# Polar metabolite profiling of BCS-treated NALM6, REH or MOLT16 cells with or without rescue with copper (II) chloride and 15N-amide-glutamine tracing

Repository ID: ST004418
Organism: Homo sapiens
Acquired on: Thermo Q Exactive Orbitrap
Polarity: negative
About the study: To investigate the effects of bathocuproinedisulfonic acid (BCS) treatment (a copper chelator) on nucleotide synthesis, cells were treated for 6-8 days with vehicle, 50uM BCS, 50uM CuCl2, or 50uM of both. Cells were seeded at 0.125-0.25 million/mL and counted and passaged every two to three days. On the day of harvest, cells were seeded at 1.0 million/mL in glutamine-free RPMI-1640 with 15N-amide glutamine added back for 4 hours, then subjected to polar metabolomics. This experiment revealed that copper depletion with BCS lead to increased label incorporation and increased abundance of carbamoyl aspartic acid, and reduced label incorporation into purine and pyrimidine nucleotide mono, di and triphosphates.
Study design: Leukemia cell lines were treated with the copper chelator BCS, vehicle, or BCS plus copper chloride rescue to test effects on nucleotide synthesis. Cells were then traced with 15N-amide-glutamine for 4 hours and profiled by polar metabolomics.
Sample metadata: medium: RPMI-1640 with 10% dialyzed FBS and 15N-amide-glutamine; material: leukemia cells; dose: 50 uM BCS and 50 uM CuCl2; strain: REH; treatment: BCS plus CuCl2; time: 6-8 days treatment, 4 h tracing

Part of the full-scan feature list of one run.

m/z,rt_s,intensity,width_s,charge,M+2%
277.996,226,1.8e6,3,-,-
394.754,226,1.7e6,4,-,-
824.908,226,1.6e6,6,-,-
395.167,226,1.4e6,5,-,-
411.964,226,1.3e6,6,-,-
394.923,226,1.3e6,4,-,-
220.020,226,1.1e6,4,-,-
153.990,226,9.2e5,6,-,-
395.015,226,8.6e5,3,-,-
87.884,226,5.7e5,6,-,-
306.844,226,4.2e5,4,-,-
243.991,226,4.1e5,4,-,-
244.008,226,3.4e5,3,-,-
307.127,226,3.3e5,9,-,-
259.966,226,2.8e5,4,-,-
258.089,228,1.5e6,6,-,-
200.957,228,8.9e5,33,-,-
231.955,228,5.2e5,8,-,-
94.996,229,1.2e6,10,-,-
156.967,229,1.0e6,32,-,-
165.998,229,8.2e5,10,-,-
257.940,229,6.9e5,5,-,-
74.025,229,6.8e5,6,-,-
230.996,229,6.5e5,5,-,-
176.985,229,6.3e5,6,-,-
383.951,229,4.9e5,29,-,-
183.001,231,1.5e6,17,-,-
168.014,231,8.8e5,15,-,-
206.991,231,6.8e5,10,-,-
257.956,231,6.7e5,7,-,-
246.985,231,5.5e5,7,-,-
111.996,232,1.8e6,19,-,-
184.024,232,8.0e5,9,-,-
230.963,232,5.5e5,12,-,-
290.958,232,4.8e5,26,-,-
351.012,234,9.3e5,7,-,-
259.095,234,5.4e5,13,-,-
384.944,235,4.6e5,6,-,-
641.945,235,4.4e5,4,-,-
257.951,235,9.5e5,6,-,-
173.008,235,7.9e5,6,-,-
394.908,235,6.0e5,7,-,-
170.959,237,2.6e6,65,-,-
340.954,237,2.6e6,4,-,-
293.969,237,2.0e6,3,-,-
128.966,237,1.8e6,51,-,-
175.487,237,1.5e6,7,-,-
258.008,237,1.4e6,6,-,-
129.032,237,1.4e6,20,-,-
395.016,237,1.4e6,6,-,-
306.844,237,1.0e6,6,-,-
257.952,237,8.8e5,3,-,-
430.929,237,7.9e5,10,-,-
229.999,237,7.2e5,4,-,-
126.988,237,6.6e5,22,-,-
395.053,237,6.5e5,6,-,-
395.168,238,1.0e6,3,-,-
168.047,238,1.1e6,9,-,-
242.006,238,8.5e5,6,-,-
257.944,238,7.6e5,4,-,-
260.003,238,6.0e5,7,-,-
257.869,239,2.8e6,16,-,-
114.970,239,2.0e6,39,-,-
106.042,239,1.8e6,10,-,-
245.972,239,1.7e6,5,-,-
175.983,239,1.4e6,10,-,-
154.995,239,1.2e6,12,-,-
185.962,239,1.1e6,31,-,-
395.022,239,8.4e5,6,-,-
243.991,239,6.0e5,4,-,-
492.934,241,6.9e5,6,-,-
302.015,241,5.1e5,10,-,-
259.971,241,2.0e6,7,-,-
257.940,241,1.5e6,4,-,-
258.029,241,1.4e6,16,-,-
259.966,241,9.0e5,10,-,-
259.964,241,7.4e5,10,-,-
138.993,242,2.5e6,9,-,-
306.967,242,1.9e6,12,-,-
277.990,242,1.4e6,10,-,-
173.027,242,1.0e6,16,-,-
258.095,244,2.4e6,15,-,-
152.973,244,9.1e5,6,-,-
307.001,245,9.2e5,7,-,-
123.058,245,2.5e6,22,-,-
262.984,245,1.5e6,4,-,-
200.985,245,1.3e6,10,-,-
261.959,245,1.2e6,20,-,-
109.985,245,1.1e6,6,-,-
138.944,245,1.0e6,15,-,-
200.957,245,8.3e5,6,-,-
227.012,245,8.0e5,10,-,-
153.068,247,2.0e6,48,-,-
114.970,247,9.9e5,17,-,-
302.015,247,6.2e5,6,-,-
286.972,248,1.7e6,4,-,-
194.012,248,1.3e6,12,-,-
201.998,248,1.1e6,15,-,-
263.972,248,8.0e5,16,-,-
310.978,249,6.9e5,16,-,-
277.990,250,1.8e6,10,-,-
261.991,250,1.5e6,12,-,-
294.961,250,1.4e6,12,-,-
257.936,251,1.3e6,16,-,-
380.986,251,1.3e6,6,-,-
394.916,251,1.1e6,6,-,-
394.752,251,1.1e6,6,-,-
258.020,251,9.7e5,6,-,-
242.005,251,8.2e5,5,-,-
395.038,251,7.7e5,6,-,-
258.191,252,5.5e5,20,-,-
255.241,252,3.6e5,13,-,-
123.017,252,2.0e6,48,-,-
154.995,252,1.2e6,6,-,-
258.877,252,5.9e5,4,-,-
364.992,254,2.1e6,16,-,-
140.992,254,2.1e6,16,-,-
126.988,254,1.7e6,29,-,-
395.022,254,1.5e6,4,-,-
222.983,254,1.2e6,9,-,-
307.131,254,8.0e5,4,-,-
394.924,255,2.0e6,10,-,-
395.016,255,1.4e6,9,-,-
155.978,255,2.3e6,32,-,-
258.025,255,2.2e6,7,-,-
138.982,255,2.1e6,9,-,-
154.996,255,1.8e6,23,-,-
198.987,255,1.1e6,16,-,-
259.965,256,6.6e5,10,-,-
307.004,257,2.3e6,24,-,-
233.978,257,1.5e6,5,-,-
416.948,258,1.6e6,6,-,-
189.980,258,2.2e6,26,-,-
139.031,258,1.2e6,20,-,-
215.988,260,2.3e6,25,-,-
153.008,260,1.6e6,6,-,-
258.016,260,1.3e6,9,-,-
258.875,261,1.1e6,7,-,-
243.991,261,1.3e6,10,-,-
218.991,261,1.3e6,6,-,-
259.964,261,9.5e5,3,-,-
275.014,261,7.8e5,7,-,-
307.004,263,2.6e6,10,-,-
394.916,263,2.0e6,7,-,-
380.986,263,1.6e6,17,-,-
625.950,264,1.9e6,5,-,-
305.979,264,1.3e6,20,-,-
198.015,264,1.7e6,12,-,-
259.031,266,1.7e6,7,-,-
259.967,266,1.1e6,10,-,-
258.012,267,2.5e6,6,-,-
139.025,267,2.1e6,16,-,-
274.001,267,1.9e6,9,-,-
76.748,267,1.0e6,16,-,-
176.985,268,1.9e6,32,-,-
259.964,268,1.8e6,6,-,-
230.996,268,1.3e6,7,-,-
173.008,270,2.6e6,23,-,-
812.921,270,1.8e6,16,-,-
258.016,270,1.1e6,4,-,-
259.960,270,9.8e5,4,-,-
257.952,271,2.3e6,9,-,-
258.191,271,6.6e5,22,-,-
189.980,271,2.6e6,23,-,-
258.022,271,2.5e6,5,-,-
641.946,271,2.2e6,5,-,-
257.939,271,1.9e6,5,-,-
277.944,271,1.7e6,4,-,-
394.909,271,1.5e6,3,-,-
136.006,271,1.4e6,12,-,-
246.970,271,1.3e6,9,-,-
260.095,271,1.2e6,4,-,-
309.994,271,1.2e6,6,-,-
310.978,271,1.2e6,7,-,-
306.841,271,8.1e5,4,-,-
261.991,273,2.1e6,19,-,-
176.019,273,1.8e6,14,-,-
302.015,273,1.3e6,17,-,-
307.128,273,8.7e5,14,-,-
173.027,274,1.8e6,9,-,-
257.936,274,1.7e6,10,-,-
307.004,275,2.4e6,7,-,-
303.007,275,4.9e5,12,-,-
259.095,276,1.4e6,14,-,-
175.977,276,1.4e6,10,-,-
306.844,276,8.3e5,10,-,-
140.992,277,2.4e6,22,-,-
154.997,277,2.1e6,9,-,-
257.952,279,2.6e6,10,-,-
175.983,279,2.5e6,6,-,-
364.992,279,2.4e6,10,-,-
263.972,279,1.6e6,7,-,-
394.909,279,1.3e6,6,-,-
230.996,279,1.2e6,7,-,-
229.999,280,2.3e6,6,-,-
394.924,280,2.3e6,22,-,-
245.972,280,1.4e6,3,-,-
153.990,280,2.3e6,32,-,-
244.008,280,1.3e6,7,-,-
258.024,281,2.3e6,15,-,-
257.936,281,2.1e6,6,-,-
307.004,283,2.7e6,9,-,-
307.127,283,6.1e5,10,-,-
257.944,284,1.4e6,6,-,-
87.996,286,2.2e6,6,-,-
289.955,286,1.2e6,6,-,-
395.174,287,2.6e6,5,-,-
257.877,287,2.5e6,3,-,-
261.226,287,1.1e6,33,-,-
215.988,287,2.0e6,12,-,-
139.031,287,1.4e6,10,-,-
173.008,289,2.6e6,6,-,-
213.983,289,2.3e6,6,-,-
176.985,289,2.1e6,6,-,-
274.001,289,1.4e6,12,-,-
245.972,290,2.4e6,3,-,-
229.976,290,2.1e6,9,-,-
380.986,290,1.9e6,19,-,-
186.958,290,1.8e6,9,-,-
310.978,290,1.4e6,7,-,-
243.991,290,9.9e5,4,-,-
625.950,291,1.7e6,6,-,-
277.990,292,2.6e6,7,-,-
139.025,292,2.3e6,14,-,-
258.999,292,1.8e6,6,-,-
364.992,292,1.7e6,23,-,-
258.020,292,1.6e6,15,-,-
108.005,292,1.6e6,16,-,-
259.967,293,1.4e6,4,-,-
185.966,295,1.7e6,7,-,-
123.010,295,1.4e6,6,-,-
309.994,295,1.4e6,12,-,-
230.996,295,1.1e6,10,-,-
126.988,296,1.7e6,9,-,-
258.028,297,2.5e6,7,-,-
259.964,297,1.8e6,12,-,-
138.944,299,1.6e6,38,-,-
244.008,299,1.6e6,10,-,-
416.948,299,1.3e6,16,-,-
94.981,300,2.6e6,6,-,-
233.978,300,2.5e6,4,-,-
246.986,300,2.4e6,22,-,-
153.990,300,2.3e6,7,-,-
257.940,300,1.8e6,14,-,-
200.985,300,1.6e6,7,-,-
263.972,300,1.5e6,15,-,-
229.999,302,2.1e6,12,-,-
261.227,303,1.2e6,52,-,-
394.916,303,2.7e6,7,-,-
176.985,303,2.4e6,9,-,-
217.983,303,1.6e6,6,-,-
198.987,303,1.6e6,15,-,-
307.129,303,1.4e6,13,-,-
259.999,304,1.2e6,17,-,-
168.047,305,2.5e6,49,-,-
218.991,305,2.1e6,13,-,-
198.015,306,2.0e6,10,-,-
286.972,306,1.9e6,16,-,-
146.009,306,1.7e6,7,-,-
255.241,307,5.9e5,16,-,-
189.980,308,2.6e6,7,-,-
247.978,308,2.5e6,24,-,-
274.001,308,1.9e6,7,-,-
310.978,308,1.7e6,16,-,-
305.979,308,1.6e6,46,-,-
258.025,309,2.4e6,15,-,-
201.998,309,1.8e6,15,-,-
395.052,310,8.7e5,7,-,-
215.988,310,2.6e6,16,-,-
257.940,310,1.9e6,7,-,-
259.998,312,1.1e6,7,-,-
197.007,312,2.4e6,6,-,-
202.015,312,1.7e6,6,-,-
230.996,312,1.7e6,9,-,-
229.975,312,1.4e6,7,-,-
258.020,313,1.2e6,7,-,-
259.093,313,6.9e5,6,-,-
364.992,313,1.9e6,7,-,-
428.933,313,1.7e6,7,-,-
151.995,313,1.6e6,6,-,-
260.095,313,1.4e6,12,-,-
78.906,315,1.7e6,9,-,-
88.106,315,1.7e6,7,-,-
394.766,315,1.5e6,7,-,-
76.748,315,1.0e6,7,-,-
258.008,316,2.5e6,13,-,-
257.936,316,1.9e6,8,-,-
258.029,318,1.8e6,22,-,-
227.011,318,1.2e6,12,-,-
208.975,319,1.6e6,9,-,-
263.972,319,1.6e6,17,-,-
233.978,319,1.5e6,6,-,-
310.978,320,1.1e6,3,-,-
380.986,321,2.3e6,13,-,-
307.128,321,1.4e6,5,-,-
625.951,322,2.2e6,5,-,-
394.885,322,1.7e6,19,-,-
243.991,324,2.7e6,9,-,-
147.016,324,1.9e6,6,-,-
275.014,324,1.8e6,6,-,-
199.992,324,1.6e6,6,-,-
245.972,324,1.6e6,6,-,-
395.054,325,1.6e6,6,-,-
229.999,325,2.0e6,7,-,-
169.997,325,1.9e6,7,-,-
155.978,326,2.6e6,35,-,-
218.991,328,2.0e6,6,-,-
259.966,328,1.8e6,19,-,-
260.094,328,1.0e6,4,-,-
286.972,329,1.9e6,7,-,-
227.012,329,1.1e6,5,-,-
255.241,330,5.0e5,22,-,-
229.017,331,2.6e6,18,-,-
242.005,331,2.2e6,7,-,-
395.015,331,1.8e6,13,-,-
302.015,331,1.6e6,4,-,-
395.023,332,2.1e6,5,-,-
138.944,332,1.9e6,12,-,-
364.992,332,1.7e6,9,-,-
176.985,334,2.6e6,30,-,-
229.976,334,2.5e6,9,-,-
288.975,334,1.6e6,7,-,-
309.994,335,2.0e6,6,-,-
261.974,337,2.7e6,4,-,-
175.983,337,2.3e6,13,-,-
88.107,337,2.1e6,6,-,-
147.016,337,2.1e6,6,-,-
76.748,337,1.7e6,13,-,-
307.128,337,1.1e6,20,-,-
260.003,337,1.1e6,4,-,-
205.983,338,1.8e6,7,-,-
230.996,338,1.8e6,9,-,-
257.952,338,1.6e6,5,-,-
229.975,339,2.6e6,4,-,-
141.986,339,2.1e6,9,-,-
215.988,339,2.0e6,6,-,-
259.964,339,1.8e6,9,-,-
277.983,339,1.7e6,7,-,-
140.992,341,2.7e6,16,-,-
274.001,341,2.1e6,10,-,-
155.978,341,2.0e6,7,-,-
247.978,341,2.0e6,6,-,-
139.030,341,1.8e6,16,-,-
257.948,341,1.7e6,4,-,-
258.970,342,1.8e6,9,-,-
260.095,342,7.3e5,10,-,-
258.012,342,2.6e6,5,-,-
126.970,342,1.7e6,6,-,-
641.945,342,1.7e6,9,-,-
259.966,342,1.4e6,4,-,-
276.017,342,1.3e6,7,-,-
244.008,342,1.3e6,15,-,-
625.950,344,1.9e6,6,-,-
258.191,344,6.7e5,7,-,-
258.016,344,1.4e6,7,-,-
246.970,344,7.6e5,4,-,-
413.085,345,1.2e6,11,-,-
307.004,345,2.8e6,5,-,-
153.989,345,2.3e6,6,-,-
258.087,345,2.2e6,7,-,-
291.975,345,1.9e6,6,-,-
173.027,345,1.1e6,6,-,-
395.046,345,9.8e5,5,-,-
394.878,345,8.8e5,4,-,-
306.846,345,8.3e5,15,-,-
258.875,345,6.7e5,7,-,-
189.980,347,1.8e6,9,-,-
257.937,347,1.3e6,4,-,-
94.981,348,2.7e6,33,-,-
363.997,348,1.0e6,7,-,-
137.106,351,2.2e6,16,-,-
123.017,351,1.9e6,13,-,-
258.008,351,1.9e6,7,-,-
260.970,351,1.0e6,9,-,-
230.009,351,9.1e5,12,-,-
286.972,351,9.1e5,13,-,-
243.991,351,8.4e5,4,-,-
398.956,352,2.1e6,4,-,-
278.984,352,2.0e6,3,-,-
641.945,352,1.8e6,6,-,-
277.944,352,1.5e6,7,-,-
259.097,352,4.5e5,6,-,-
230.996,352,3.5e5,6,-,-
380.986,353,2.5e6,7,-,-
394.762,353,2.0e6,8,-,-
307.004,353,2.0e6,6,-,-
78.906,353,1.2e6,9,-,-
255.234,353,9.0e5,6,-,-
309.994,353,6.8e5,4,-,-
307.130,353,6.3e5,6,-,-
395.165,354,9.0e5,9,-,-
257.875,354,2.3e6,9,-,-
259.971,354,1.2e6,8,-,-
165.998,354,9.7e5,7,-,-
259.967,354,7.4e5,8,-,-
270.043,354,6.5e5,6,-,-
283.988,355,7.0e5,10,-,-
261.990,355,6.5e5,8,-,-
259.964,355,6.0e5,6,-,-
395.947,357,2.0e6,6,-,-
